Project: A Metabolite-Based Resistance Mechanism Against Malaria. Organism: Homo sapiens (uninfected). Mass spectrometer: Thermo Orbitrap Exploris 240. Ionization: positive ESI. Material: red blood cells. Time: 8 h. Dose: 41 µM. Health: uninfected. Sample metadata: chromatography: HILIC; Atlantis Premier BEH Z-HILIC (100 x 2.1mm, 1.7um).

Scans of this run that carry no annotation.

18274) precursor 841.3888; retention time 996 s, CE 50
| m/z | rel. int. |
|---|---|
| 820.4811 | 313 |
| 772.4257 | 328 |
| 768.4500 | 378 |
| 767.4399 | 990 |
| 749.4410 | 314 |
| 656.3627 | 263 |
| 655.3538 | 398 |
| 654.3561 | 999 |
| 637.3256 | 279 |
| 554.2873 | 256 |
| 553.3103 | 462 |
| 538.2278 | 345 |
| 467.1907 | 387 |
| 466.2802 | 243 |

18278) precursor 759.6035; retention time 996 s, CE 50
| m/z | rel. int. |
|---|---|
| 654.3625 | 999 |

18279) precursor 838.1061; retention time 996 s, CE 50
| m/z | rel. int. |
|---|---|
| 778.8046 | 999 |
| 462.3717 | 802 |

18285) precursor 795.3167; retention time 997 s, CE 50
| m/z | rel. int. |
|---|---|
| 575.6000 | 635 |
| 288.8244 | 470 |
| 269.7541 | 529 |
| 164.8896 | 497 |
| 120.0828 | 529 |
| 110.0713 | 999 |

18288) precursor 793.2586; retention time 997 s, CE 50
| m/z | rel. int. |
|---|---|
| 1382.8765 | 950 |
| 1064.4299 | 999 |

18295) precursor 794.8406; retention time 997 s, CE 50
| m/z | rel. int. |
|---|---|
| 677.8987 | 937 |
| 246.1926 | 751 |
| 228.4364 | 768 |
| 157.5430 | 728 |
| 110.0715 | 999 |

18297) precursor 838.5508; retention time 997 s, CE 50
| m/z | rel. int. |
|---|---|
| 692.1577 | 346 |
| 642.4460 | 336 |
| 159.0761 | 272 |
| 129.1022 | 495 |
| 120.0813 | 697 |
| 110.0712 | 999 |

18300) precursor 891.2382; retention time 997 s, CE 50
| m/z | rel. int. |
|---|---|
| 866.5027 | 384 |
| 820.4766 | 279 |
| 772.9297 | 314 |
| 772.4244 | 261 |
| 768.4416 | 499 |
| 767.4438 | 871 |
| 750.4365 | 299 |
| 749.4497 | 331 |
| 655.3634 | 461 |
| 654.3575 | 999 |
| 637.3361 | 335 |
| 553.3069 | 465 |
| 467.1917 | 331 |
| 400.1633 | 360 |

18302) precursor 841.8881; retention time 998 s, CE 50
| m/z | rel. int. |
|---|---|
| 822.3990 | 211 |
| 820.4890 | 367 |
| 768.4493 | 371 |
| 767.4359 | 743 |
| 726.3868 | 200 |
| 655.3666 | 346 |
| 654.3575 | 999 |
| 637.3280 | 211 |
| 593.3358 | 250 |
| 554.3027 | 217 |
| 553.3109 | 326 |
| 467.1865 | 304 |
| 466.2759 | 229 |
| 400.1616 | 245 |

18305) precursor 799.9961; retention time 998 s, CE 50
| m/z | rel. int. |
|---|---|
| 799.9992 | 990 |
| 712.3641 | 685 |
| 654.3565 | 999 |

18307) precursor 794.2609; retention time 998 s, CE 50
| m/z | rel. int. |
|---|---|
| 563.6841 | 434 |
| 383.0982 | 430 |
| 129.1021 | 519 |
| 120.0813 | 562 |
| 110.0714 | 999 |
| 97.9441 | 445 |

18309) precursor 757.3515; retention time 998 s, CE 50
| m/z | rel. int. |
|---|---|
| 757.3586 | 259 |
| 749.4391 | 378 |
| 737.3656 | 282 |
| 728.9096 | 316 |
| 708.3446 | 288 |
| 655.3605 | 452 |
| 654.3612 | 999 |
| 637.3311 | 470 |
| 612.3817 | 266 |
| 607.3494 | 234 |
| 582.2932 | 323 |
| 553.3102 | 475 |
| 538.2243 | 280 |
| 467.1889 | 615 |

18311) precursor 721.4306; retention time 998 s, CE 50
| m/z | rel. int. |
|---|---|
| 571.2796 | 898 |
| 513.7294 | 999 |

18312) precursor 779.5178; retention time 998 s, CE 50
| m/z | rel. int. |
|---|---|
| 615.2615 | 999 |

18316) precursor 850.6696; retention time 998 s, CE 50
| m/z | rel. int. |
|---|---|
| 848.8922 | 950 |
| 821.5310 | 999 |
| 654.3631 | 973 |

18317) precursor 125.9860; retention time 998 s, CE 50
| m/z | rel. int. |
|---|---|
| 108.0445 | 999 |
| 84.9600 | 713 |
| 51.9026 | 538 |

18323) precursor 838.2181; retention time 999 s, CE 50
| m/z | rel. int. |
|---|---|
| 613.8508 | 400 |
| 580.6038 | 418 |
| 528.5225 | 328 |
| 301.9569 | 419 |
| 194.1783 | 324 |
| 168.1757 | 314 |
| 110.0716 | 999 |
| 92.9220 | 345 |

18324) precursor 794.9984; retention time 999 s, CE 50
| m/z | rel. int. |
|---|---|
| 774.2009 | 684 |
| 594.7610 | 678 |
| 196.0725 | 756 |
| 191.8999 | 607 |
| 120.0805 | 829 |
| 110.0717 | 999 |

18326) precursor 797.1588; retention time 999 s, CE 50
| m/z | rel. int. |
|---|---|
| 772.4268 | 411 |
| 768.4346 | 312 |
| 767.4395 | 944 |
| 766.3912 | 263 |
| 750.4296 | 311 |
| 749.4485 | 272 |
| 693.3837 | 357 |
| 655.3649 | 482 |
| 654.3570 | 999 |
| 637.3286 | 337 |
| 553.3091 | 591 |
| 538.2274 | 379 |
| 524.2472 | 273 |
| 467.1844 | 340 |

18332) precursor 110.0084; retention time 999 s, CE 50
| m/z | rel. int. |
|---|---|
| 86.7155 | 866 |
| 74.6038 | 854 |
| 66.0981 | 999 |
| 42.8088 | 899 |
| 42.4189 | 723 |

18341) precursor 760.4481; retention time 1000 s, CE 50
| m/z | rel. int. |
|---|---|
| 1055.5817 | 999 |
| 767.4371 | 910 |

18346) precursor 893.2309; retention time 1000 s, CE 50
| m/z | rel. int. |
|---|---|
| 851.9271 | 543 |
| 848.4995 | 479 |
| 767.4444 | 999 |
| 765.8390 | 405 |
| 654.3581 | 821 |
| 536.2872 | 439 |
| 508.7481 | 367 |
| 446.2144 | 471 |
| 428.2490 | 539 |

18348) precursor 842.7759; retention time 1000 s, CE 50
| m/z | rel. int. |
|---|---|
| 830.7983 | 327 |
| 820.4861 | 455 |
| 772.9355 | 337 |
| 768.4473 | 375 |
| 767.4464 | 936 |
| 749.4279 | 432 |
| 693.3914 | 317 |
| 655.3652 | 414 |
| 654.3610 | 999 |
| 553.3136 | 758 |
| 538.2281 | 438 |
| 467.1882 | 285 |
| 445.2084 | 294 |
| 437.2236 | 293 |

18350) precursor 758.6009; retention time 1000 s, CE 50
| m/z | rel. int. |
|---|---|
| 754.4395 | 999 |
| 489.5708 | 648 |
| 485.8093 | 639 |

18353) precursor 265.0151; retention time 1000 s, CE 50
| m/z | rel. int. |
|---|---|
| 242.0004 | 234 |
| 241.9716 | 51 |
| 223.9907 | 125 |
| 219.0109 | 68 |
| 218.9835 | 999 |
| 200.9724 | 565 |
| 190.9888 | 239 |
| 172.9781 | 213 |
| 162.9940 | 150 |
| 144.9836 | 195 |
| 134.9989 | 66 |
| 126.9731 | 140 |
| 116.9888 | 107 |
| 98.9779 | 149 |

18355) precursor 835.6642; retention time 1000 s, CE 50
| m/z | rel. int. |
|---|---|
| 252.5477 | 270 |
| 228.4187 | 381 |
| 184.8480 | 248 |
| 179.6412 | 234 |
| 125.5289 | 227 |
| 120.0807 | 259 |
| 110.0715 | 999 |
| 87.3878 | 212 |

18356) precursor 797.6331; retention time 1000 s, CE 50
| m/z | rel. int. |
|---|---|
| 772.4220 | 285 |
| 768.4362 | 257 |
| 767.4460 | 664 |
| 749.4420 | 258 |
| 708.3492 | 283 |
| 655.3647 | 329 |
| 654.3538 | 999 |
| 610.3180 | 273 |
| 554.2928 | 312 |
| 553.3066 | 340 |
| 546.2622 | 251 |
| 524.2444 | 349 |
| 497.2149 | 273 |
| 466.2797 | 391 |

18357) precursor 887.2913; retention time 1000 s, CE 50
| m/z | rel. int. |
|---|---|
| 5443.5923 | 999 |
| 901.0160 | 810 |

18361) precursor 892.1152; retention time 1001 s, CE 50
| m/z | rel. int. |
|---|---|
| 836.4570 | 362 |
| 772.9307 | 460 |
| 772.4178 | 603 |
| 768.4373 | 557 |
| 767.4477 | 943 |
| 749.4360 | 404 |
| 728.3973 | 321 |
| 655.3636 | 506 |
| 654.3587 | 999 |
| 637.3411 | 430 |
| 621.3495 | 528 |
| 553.3083 | 473 |
| 412.2230 | 327 |
| 400.1619 | 328 |

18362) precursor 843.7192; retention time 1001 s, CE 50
| m/z | rel. int. |
|---|---|
| 767.4467 | 858 |
| 655.3566 | 587 |
| 654.3608 | 999 |
| 641.3461 | 401 |
| 617.3928 | 309 |
| 610.3058 | 305 |
| 592.3238 | 421 |
| 467.1903 | 347 |
| 445.2045 | 330 |

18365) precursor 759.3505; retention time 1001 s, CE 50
| m/z | rel. int. |
|---|---|
| 553.3110 | 999 |
| 547.3840 | 917 |
| 475.8731 | 879 |

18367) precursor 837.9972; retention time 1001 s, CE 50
| m/z | rel. int. |
|---|---|
| 131.0005 | 290 |
| 120.0802 | 375 |
| 110.0716 | 999 |
| 109.9991 | 298 |

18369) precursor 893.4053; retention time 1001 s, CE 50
| m/z | rel. int. |
|---|---|
| 866.5024 | 549 |
| 768.4394 | 661 |
| 767.4406 | 999 |
| 749.4324 | 750 |
| 654.3606 | 959 |

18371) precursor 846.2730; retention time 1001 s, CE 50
| m/z | rel. int. |
|---|---|
| 654.3553 | 999 |
| 589.3268 | 694 |

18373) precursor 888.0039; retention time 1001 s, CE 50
| m/z | rel. int. |
|---|---|
| 167.8127 | 159 |
| 129.1019 | 402 |
| 120.0809 | 421 |
| 110.0710 | 999 |

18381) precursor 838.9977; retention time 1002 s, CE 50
| m/z | rel. int. |
|---|---|
| 129.1026 | 409 |
| 122.0298 | 239 |
| 120.0805 | 504 |
| 110.0713 | 999 |

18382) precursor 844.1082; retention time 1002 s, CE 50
| m/z | rel. int. |
|---|---|
| 767.4402 | 763 |
| 654.3542 | 999 |
| 418.0364 | 582 |

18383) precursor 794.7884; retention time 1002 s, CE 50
| m/z | rel. int. |
|---|---|
| 252.3853 | 700 |
| 228.4215 | 999 |
| 215.6966 | 637 |
| 110.0714 | 887 |

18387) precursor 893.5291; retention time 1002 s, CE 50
| m/z | rel. int. |
|---|---|
| 810.4337 | 710 |
| 654.3588 | 999 |

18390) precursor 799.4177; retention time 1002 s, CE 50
| m/z | rel. int. |
|---|---|
| 699.3815 | 999 |

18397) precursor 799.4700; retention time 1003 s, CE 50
| m/z | rel. int. |
|---|---|
| 2675.3440 | 853 |
| 1050.1248 | 999 |

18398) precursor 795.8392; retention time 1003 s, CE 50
| m/z | rel. int. |
|---|---|
| 227.2893 | 275 |
| 213.5127 | 320 |
| 110.0713 | 999 |
| 84.0808 | 434 |

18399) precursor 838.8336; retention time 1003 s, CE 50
| m/z | rel. int. |
|---|---|
| 607.0596 | 466 |
| 228.4220 | 699 |
| 192.7164 | 399 |
| 179.6423 | 413 |
| 120.0808 | 507 |
| 110.0715 | 999 |
| 100.2409 | 474 |
| 95.2100 | 442 |
| 94.3731 | 411 |

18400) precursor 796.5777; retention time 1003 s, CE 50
| m/z | rel. int. |
|---|---|
| 767.4396 | 999 |

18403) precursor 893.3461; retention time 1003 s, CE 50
| m/z | rel. int. |
|---|---|
| 712.3975 | 999 |
| 402.5161 | 770 |

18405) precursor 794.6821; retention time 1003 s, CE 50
| m/z | rel. int. |
|---|---|
| 502.3633 | 624 |
| 277.8552 | 783 |
| 232.8730 | 607 |
| 142.0279 | 627 |
| 128.0894 | 604 |
| 110.0711 | 999 |

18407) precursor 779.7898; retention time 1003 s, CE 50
| m/z | rel. int. |
|---|---|
| 508.9729 | 335 |
| 222.8721 | 337 |
| 129.1024 | 510 |
| 110.0711 | 700 |
| 86.0964 | 614 |
| 84.0810 | 999 |
| 84.0442 | 314 |

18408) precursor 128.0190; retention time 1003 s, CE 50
| m/z | rel. int. |
|---|---|
| 125.8977 | 246 |
| 82.0652 | 999 |
| 73.9722 | 268 |

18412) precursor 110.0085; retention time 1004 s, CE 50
| m/z | rel. int. |
|---|---|
| 100.0239 | 966 |
| 96.9135 | 677 |
| 86.9929 | 999 |

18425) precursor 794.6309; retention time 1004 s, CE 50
| m/z | rel. int. |
|---|---|
| 100.1241 | 999 |
| 90.6186 | 839 |
| 90.5779 | 701 |

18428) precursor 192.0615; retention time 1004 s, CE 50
| m/z | rel. int. |
|---|---|
| 152.9173 | 872 |
| 147.8473 | 916 |
| 102.7414 | 866 |
| 89.7394 | 894 |
| 55.0971 | 820 |
| 49.1774 | 999 |

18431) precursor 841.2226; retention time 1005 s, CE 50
| m/z | rel. int. |
|---|---|
| 791.4014 | 276 |
| 772.9312 | 269 |
| 772.4263 | 281 |
| 768.4478 | 368 |
| 767.4421 | 834 |
| 749.4360 | 445 |
| 656.3708 | 290 |
| 655.3632 | 320 |
| 654.3561 | 999 |
| 553.3090 | 521 |
| 538.2266 | 250 |
| 524.2458 | 260 |
| 467.1884 | 358 |
| 400.1606 | 262 |

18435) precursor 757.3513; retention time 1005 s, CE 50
| m/z | rel. int. |
|---|---|
| 755.7770 | 940 |
| 755.1563 | 858 |
| 753.4767 | 845 |
| 589.2463 | 708 |
| 467.1905 | 999 |
| 419.1454 | 643 |

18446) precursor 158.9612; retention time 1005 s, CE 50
| m/z | rel. int. |
|---|---|
| 145.1400 | 608 |
| 131.1189 | 999 |
| 81.3085 | 729 |
| 65.2895 | 645 |
| 56.9026 | 616 |
| 50.6525 | 646 |

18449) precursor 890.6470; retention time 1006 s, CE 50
| m/z | rel. int. |
|---|---|
| 866.5075 | 551 |
| 820.4810 | 411 |
| 813.4229 | 360 |
| 772.4143 | 443 |
| 768.4447 | 538 |
| 767.4396 | 958 |
| 749.4429 | 300 |
| 656.3681 | 378 |
| 655.3591 | 312 |
| 654.3563 | 999 |
| 553.3100 | 620 |
| 546.2590 | 335 |
| 524.2487 | 488 |
| 467.1866 | 308 |

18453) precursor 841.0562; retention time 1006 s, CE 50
| m/z | rel. int. |
|---|---|
| 820.4908 | 290 |
| 768.4421 | 307 |
| 767.4414 | 961 |
| 759.9206 | 289 |
| 749.4365 | 288 |
| 656.3641 | 268 |
| 655.3582 | 342 |
| 654.3552 | 999 |
| 637.3311 | 327 |
| 553.3092 | 513 |
| 538.2211 | 361 |
| 497.2099 | 276 |
| 467.1861 | 351 |
| 441.1929 | 321 |

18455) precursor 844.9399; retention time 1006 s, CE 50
| m/z | rel. int. |
|---|---|
| 767.4486 | 999 |
| 654.3674 | 681 |
| 638.3170 | 687 |
| 534.3856 | 636 |
| 527.6030 | 628 |

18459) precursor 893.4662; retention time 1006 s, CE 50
| m/z | rel. int. |
|---|---|
| 767.4376 | 738 |
| 654.3618 | 999 |
| 637.3469 | 423 |
| 554.2906 | 541 |
| 551.1101 | 425 |
| 420.7378 | 417 |

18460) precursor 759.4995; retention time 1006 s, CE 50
| m/z | rel. int. |
|---|---|
| 756.7167 | 627 |
| 749.4337 | 999 |
| 645.8400 | 651 |
| 639.1840 | 583 |
| 638.8906 | 580 |
| 558.7390 | 595 |
| 496.7509 | 561 |
| 489.5072 | 582 |
| 481.9935 | 600 |
| 452.4731 | 599 |
| 444.5114 | 584 |
| 440.2126 | 568 |
| 435.7546 | 555 |
| 403.5636 | 610 |

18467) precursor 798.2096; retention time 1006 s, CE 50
| m/z | rel. int. |
|---|---|
| 767.4492 | 999 |
| 654.3522 | 522 |
| 637.3285 | 475 |
| 553.3193 | 442 |
| 450.2668 | 443 |
| 445.6249 | 442 |
